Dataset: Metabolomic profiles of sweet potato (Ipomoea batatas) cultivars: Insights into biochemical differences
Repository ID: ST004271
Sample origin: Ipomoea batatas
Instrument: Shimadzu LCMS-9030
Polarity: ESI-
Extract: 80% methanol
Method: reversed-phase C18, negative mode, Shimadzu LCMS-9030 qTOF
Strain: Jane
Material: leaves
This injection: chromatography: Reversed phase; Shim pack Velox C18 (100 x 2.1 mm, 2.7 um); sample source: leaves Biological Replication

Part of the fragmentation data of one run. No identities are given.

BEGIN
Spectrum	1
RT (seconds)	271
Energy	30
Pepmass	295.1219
|| MZ || I(rel) (%) ||
|| 215.1663 || 100 ||
END

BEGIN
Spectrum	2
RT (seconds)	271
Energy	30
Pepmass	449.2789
|| MZ || I(rel) (%) ||
|| 287.2223 || 54 ||
|| 449.2747 || 100 ||
END

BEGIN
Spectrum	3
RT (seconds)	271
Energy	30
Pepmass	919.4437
|| MZ || I(rel) (%) ||
|| 755.3674 || 10 ||
|| 919.4427 || 100 ||
END

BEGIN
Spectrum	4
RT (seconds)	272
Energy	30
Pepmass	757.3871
|| MZ || I(rel) (%) ||
|| 431.2631 || 10 ||
|| 593.3201 || 17 ||
|| 611.3297 || 4 ||
|| 757.3868 || 100 ||
END

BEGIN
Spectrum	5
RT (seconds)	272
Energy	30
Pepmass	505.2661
|| MZ || I(rel) (%) ||
|| 500.3332 || 100 ||
END

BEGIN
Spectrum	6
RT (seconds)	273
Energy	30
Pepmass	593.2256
|| MZ || I(rel) (%) ||
|| 135.0459 || 15 ||
|| 161.0242 || 100 ||
|| 179.0359 || 23 ||
|| 549.2356 || 60 ||
END

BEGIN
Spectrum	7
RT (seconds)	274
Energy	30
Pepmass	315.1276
|| MZ || I(rel) (%) ||
|| 151.0069 || 17 ||
|| 315.1277 || 100 ||
END

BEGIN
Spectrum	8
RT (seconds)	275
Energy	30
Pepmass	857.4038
|| MZ || I(rel) (%) ||
|| 857.4058 || 100 ||
END

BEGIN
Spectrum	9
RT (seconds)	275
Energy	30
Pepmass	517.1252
|| MZ || I(rel) (%) ||
|| 161.0242 || 51 ||
|| 173.0466 || 37 ||
|| 174.0506 || 48 ||
|| 175.0520 || 32 ||
|| 179.0338 || 76 ||
|| 181.0418 || 22 ||
|| 191.0559 || 100 ||
|| 193.0588 || 39 ||
|| 355.0971 || 24 ||
END

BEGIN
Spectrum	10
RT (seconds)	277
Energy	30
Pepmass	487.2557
|| MZ || I(rel) (%) ||
|| 117.3095 || 100 ||
END

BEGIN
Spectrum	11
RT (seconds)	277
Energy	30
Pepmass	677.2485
|| MZ || I(rel) (%) ||
|| 135.0440 || 7 ||
|| 173.0445 || 17 ||
|| 176.0335 || 40 ||
|| 191.0568 || 15 ||
|| 353.0860 || 30 ||
|| 482.1940 || 13 ||
|| 500.2035 || 100 ||
|| 515.1238 || 23 ||
END

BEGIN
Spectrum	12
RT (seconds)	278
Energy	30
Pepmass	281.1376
|| MZ || I(rel) (%) ||
|| 183.1388 || 100 ||
|| 195.1369 || 59 ||
|| 213.1485 || 73 ||
END

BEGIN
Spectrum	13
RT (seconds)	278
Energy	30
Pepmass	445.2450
|| MZ || I(rel) (%) ||
|| 182.3852 || 75 ||
|| 367.2587 || 100 ||
END

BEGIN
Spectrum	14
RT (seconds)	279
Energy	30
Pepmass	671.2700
|| MZ || I(rel) (%) ||
|| 135.0451 || 12 ||
|| 603.2798 || 100 ||
END

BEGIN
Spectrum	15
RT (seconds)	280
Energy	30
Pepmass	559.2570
|| MZ || I(rel) (%) ||
|| 161.0240 || 100 ||
|| 559.2578 || 55 ||
END

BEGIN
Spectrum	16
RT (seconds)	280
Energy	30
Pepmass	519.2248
|| MZ || I(rel) (%) ||
|| 135.0462 || 17 ||
|| 161.0233 || 100 ||
|| 162.1371 || 7 ||
|| 179.0323 || 21 ||
|| 519.2260 || 38 ||
END

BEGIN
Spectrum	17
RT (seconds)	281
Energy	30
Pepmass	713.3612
|| MZ || I(rel) (%) ||
|| 201.0159 || 16 ||
|| 713.3638 || 100 ||
END

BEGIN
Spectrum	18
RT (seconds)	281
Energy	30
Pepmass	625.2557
|| MZ || I(rel) (%) ||
|| 161.0238 || 100 ||
|| 354.0956 || 9 ||
|| 377.2201 || 28 ||
|| 419.2218 || 20 ||
|| 581.2664 || 34 ||
END

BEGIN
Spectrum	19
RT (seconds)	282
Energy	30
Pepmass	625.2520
|| MZ || I(rel) (%) ||
|| 161.0232 || 100 ||
|| 359.2088 || 16 ||
|| 419.2301 || 32 ||
END

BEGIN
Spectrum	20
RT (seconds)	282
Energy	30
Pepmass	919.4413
|| MZ || I(rel) (%) ||
|| 414.0299 || 1 ||
|| 713.3555 || 3 ||
|| 919.4401 || 100 ||
END

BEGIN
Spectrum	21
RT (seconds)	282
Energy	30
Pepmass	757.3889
|| MZ || I(rel) (%) ||
|| 551.3146 || 6 ||
|| 593.3204 || 5 ||
|| 757.3895 || 100 ||
END

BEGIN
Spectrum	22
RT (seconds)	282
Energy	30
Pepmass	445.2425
|| MZ || I(rel) (%) ||
|| 367.2571 || 100 ||
END

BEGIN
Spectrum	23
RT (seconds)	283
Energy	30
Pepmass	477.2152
|| MZ || I(rel) (%) ||
|| 161.0245 || 100 ||
END

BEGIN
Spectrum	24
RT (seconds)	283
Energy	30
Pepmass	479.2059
|| MZ || I(rel) (%) ||
|| 162.0279 || 14 ||
|| 267.1967 || 100 ||
|| 293.1765 || 40 ||
|| 311.1869 || 35 ||
END

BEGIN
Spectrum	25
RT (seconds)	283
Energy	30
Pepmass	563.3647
|| MZ || I(rel) (%) ||
|| 133.0292 || 4 ||
|| 135.0446 || 5 ||
|| 161.0242 || 100 ||
|| 161.0971 || 3 ||
|| 179.0350 || 16 ||
|| 381.0823 || 2 ||
|| 477.2138 || 5 ||
|| 519.2239 || 45 ||
END

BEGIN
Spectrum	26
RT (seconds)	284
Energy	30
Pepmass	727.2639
|| MZ || I(rel) (%) ||
|| 285.1253 || 47 ||
|| 358.1550 || 24 ||
|| 547.2368 || 33 ||
|| 607.2584 || 100 ||
|| 651.2455 || 79 ||
END

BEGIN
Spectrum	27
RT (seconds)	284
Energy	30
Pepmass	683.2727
|| MZ || I(rel) (%) ||
|| 547.2339 || 53 ||
|| 565.2458 || 25 ||
|| 607.2581 || 80 ||
|| 651.2474 || 100 ||
END

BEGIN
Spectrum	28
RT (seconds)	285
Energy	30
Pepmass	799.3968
|| MZ || I(rel) (%) ||
|| 799.3992 || 100 ||
END

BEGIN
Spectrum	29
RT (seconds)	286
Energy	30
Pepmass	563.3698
|| MZ || I(rel) (%) ||
|| 133.0290 || 7 ||
|| 135.0442 || 5 ||
|| 161.0243 || 100 ||
|| 161.1050 || 3 ||
|| 179.0346 || 18 ||
|| 321.0623 || 2 ||
|| 381.0827 || 3 ||
|| 477.2127 || 5 ||
|| 519.2248 || 43 ||
END

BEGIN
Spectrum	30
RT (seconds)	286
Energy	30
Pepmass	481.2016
|| MZ || I(rel) (%) ||
|| 203.0832 || 39 ||
|| 272.1857 || 24 ||
|| 401.2467 || 100 ||
|| 481.1997 || 14 ||
END

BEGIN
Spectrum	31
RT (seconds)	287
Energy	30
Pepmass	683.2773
|| MZ || I(rel) (%) ||
|| 285.1270 || 46 ||
|| 457.1381 || 36 ||
|| 505.2208 || 41 ||
|| 569.9813 || 17 ||
|| 607.2563 || 50 ||
|| 651.2516 || 100 ||
END

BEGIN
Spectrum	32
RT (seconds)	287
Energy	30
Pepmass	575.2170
|| MZ || I(rel) (%) ||
|| 135.0459 || 18 ||
|| 161.0237 || 100 ||
|| 179.0349 || 14 ||
|| 531.2272 || 41 ||
END

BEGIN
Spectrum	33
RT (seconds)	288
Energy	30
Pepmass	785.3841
|| MZ || I(rel) (%) ||
|| 431.2659 || 29 ||
|| 593.3224 || 100 ||
|| 739.3751 || 75 ||
END

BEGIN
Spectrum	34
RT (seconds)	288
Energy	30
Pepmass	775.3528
|| MZ || I(rel) (%) ||
|| 431.2755 || 26 ||
|| 593.3182 || 100 ||
|| 739.3688 || 34 ||
|| 739.3837 || 50 ||
END

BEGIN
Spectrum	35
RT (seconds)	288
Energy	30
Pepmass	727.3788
|| MZ || I(rel) (%) ||
|| 285.1253 || 22 ||
|| 547.2382 || 16 ||
|| 563.3113 || 12 ||
|| 607.2536 || 32 ||
|| 651.2512 || 40 ||
|| 727.3779 || 100 ||
END

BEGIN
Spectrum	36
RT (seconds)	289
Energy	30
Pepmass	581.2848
|| MZ || I(rel) (%) ||
|| 164.0719 || 46 ||
|| 206.0823 || 100 ||
|| 374.1970 || 57 ||
|| 535.4213 || 67 ||
|| 581.2874 || 73 ||
END

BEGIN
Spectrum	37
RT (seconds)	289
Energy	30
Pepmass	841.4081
|| MZ || I(rel) (%) ||
|| 799.4013 || 16 ||
|| 841.4075 || 100 ||
END

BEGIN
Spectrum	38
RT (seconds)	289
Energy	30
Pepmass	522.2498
|| MZ || I(rel) (%) ||
|| 249.1852 || 24 ||
|| 293.1771 || 100 ||
|| 325.2023 || 56 ||
END

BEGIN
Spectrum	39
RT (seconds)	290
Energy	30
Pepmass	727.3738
|| MZ || I(rel) (%) ||
|| 547.2397 || 13 ||
|| 563.3113 || 22 ||
|| 607.2592 || 38 ||
|| 727.3790 || 100 ||
END

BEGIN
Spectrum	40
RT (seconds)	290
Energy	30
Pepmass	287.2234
|| MZ || I(rel) (%) ||
|| 265.5132 || 26 ||
|| 287.2213 || 100 ||
END

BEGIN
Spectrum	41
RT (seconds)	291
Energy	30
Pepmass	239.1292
|| MZ || I(rel) (%) ||
|| 139.0389 || 100 ||
END

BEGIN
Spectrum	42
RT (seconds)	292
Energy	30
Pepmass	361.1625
|| MZ || I(rel) (%) ||
|| 192.1129 || 24 ||
|| 220.1469 || 54 ||
|| 221.1554 || 100 ||
|| 236.1051 || 80 ||
END

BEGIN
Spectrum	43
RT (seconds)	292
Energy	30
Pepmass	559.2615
|| MZ || I(rel) (%) ||
|| 161.0238 || 95 ||
|| 550.8622 || 19 ||
|| 559.2569 || 100 ||
END

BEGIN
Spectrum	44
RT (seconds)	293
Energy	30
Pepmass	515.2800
|| MZ || I(rel) (%) ||
|| 135.0448 || 25 ||
|| 155.0358 || 6 ||
|| 161.0240 || 6 ||
|| 173.0461 || 42 ||
|| 179.0348 || 84 ||
|| 191.0557 || 100 ||
|| 335.0760 || 3 ||
|| 353.0889 || 35 ||
END

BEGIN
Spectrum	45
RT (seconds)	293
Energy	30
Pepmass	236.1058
|| MZ || I(rel) (%) ||
|| 148.0529 || 57 ||
|| 177.0919 || 100 ||
END

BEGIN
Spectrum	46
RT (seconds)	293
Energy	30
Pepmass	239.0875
|| MZ || I(rel) (%) ||
|| 178.7382 || 100 ||
END

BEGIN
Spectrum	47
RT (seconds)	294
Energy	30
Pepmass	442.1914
|| MZ || I(rel) (%) ||
|| 164.0707 || 36 ||
|| 214.1830 || 19 ||
|| 362.2355 || 100 ||
END

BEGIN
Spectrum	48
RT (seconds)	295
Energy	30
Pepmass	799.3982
|| MZ || I(rel) (%) ||
|| 799.3951 || 100 ||
END

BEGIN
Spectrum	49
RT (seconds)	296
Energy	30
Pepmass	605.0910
|| MZ || I(rel) (%) ||
|| 191.0585 || 44 ||
|| 357.0588 || 56 ||
|| 375.0716 || 100 ||
END

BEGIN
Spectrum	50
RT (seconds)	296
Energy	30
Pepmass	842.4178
|| MZ || I(rel) (%) ||
|| 842.4122 || 100 ||
END

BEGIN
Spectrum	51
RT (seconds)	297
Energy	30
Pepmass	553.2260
|| MZ || I(rel) (%) ||
|| 127.0004 || 100 ||
END

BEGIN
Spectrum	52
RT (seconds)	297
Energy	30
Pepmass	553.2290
|| MZ || I(rel) (%) ||
|| 391.0451 || 100 ||
END

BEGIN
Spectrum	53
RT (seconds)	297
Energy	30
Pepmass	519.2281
|| MZ || I(rel) (%) ||
|| 161.0231 || 100 ||
END

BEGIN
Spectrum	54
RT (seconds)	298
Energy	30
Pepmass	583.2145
|| MZ || I(rel) (%) ||
|| 357.0571 || 43 ||
|| 375.0697 || 100 ||
|| 418.0894 || 32 ||
END

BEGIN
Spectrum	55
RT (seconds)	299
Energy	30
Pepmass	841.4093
|| MZ || I(rel) (%) ||
|| 593.3211 || 6 ||
|| 799.3891 || 5 ||
|| 799.4054 || 5 ||
|| 841.4079 || 100 ||
END

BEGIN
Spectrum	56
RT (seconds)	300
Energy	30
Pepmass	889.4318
|| MZ || I(rel) (%) ||
|| 889.4305 || 100 ||
END

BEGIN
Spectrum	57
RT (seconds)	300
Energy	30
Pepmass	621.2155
|| MZ || I(rel) (%) ||
|| 126.9999 || 100 ||
|| 467.2269 || 56 ||
END

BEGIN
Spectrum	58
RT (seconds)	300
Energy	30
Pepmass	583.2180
|| MZ || I(rel) (%) ||
|| 375.0699 || 100 ||
END

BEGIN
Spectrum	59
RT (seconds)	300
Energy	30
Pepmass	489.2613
|| MZ || I(rel) (%) ||
|| 161.0227 || 100 ||
END

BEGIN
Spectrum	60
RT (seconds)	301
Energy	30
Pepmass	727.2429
|| MZ || I(rel) (%) ||
|| 193.0504 || 100 ||
END
